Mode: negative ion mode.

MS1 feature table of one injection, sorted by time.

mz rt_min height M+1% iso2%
170.829 15.21 1.2e1 - -
176.861 15.22 1.5e1 - -
123.902 15.22 1.4e1 - -
112.983 15.23 3.6e1 - -
708.464 15.23 1.3e1 - -
276.774 15.23 1.2e1 - -
308.752 15.24 2.1e1 - -
421.216 15.24 2.0e1 - -
263.162 15.24 1.6e1 - -
697.474 15.24 9.1e0 - -
713.183 15.25 3.1e1 - -
710.516 15.25 1.1e1 - -
925.202 15.26 1.9e1 - -
276.779 15.26 1.6e1 - -
684.483 15.26 1.2e1 - -
102.930 15.27 1.7e1 - -
114.934 15.28 3.1e1 - -
283.785 15.28 1.4e1 - -
643.503 15.28 7.3e0 - -
290.778 15.29 1.8e1 - -
637.140 15.29 1.3e1 - -
184.861 15.30 2.1e1 - -
485.270 15.31 3.3e1 - -
174.863 15.31 3.2e1 - -
816.481 15.31 1.0e1 - -
126.927 15.31 1.0e1 - -
390.680 15.31 9.1e0 - -
706.467 15.32 1.5e1 - -
715.167 15.32 9.1e0 - -
208.822 15.33 2.4e1 - -
135.895 15.33 1.4e1 - -
406.259 15.34 2.5e1 - -
113.928 15.36 2.9e1 - -
457.307 15.36 3.3e1 - -
234.815 15.37 2.0e1 - -
743.457 15.37 1.9e1 - -
321.765 15.37 6.1e0 - -
114.937 15.38 3.2e1 - -
174.863 15.38 3.0e1 - -
713.156 15.39 3.1e1 - -
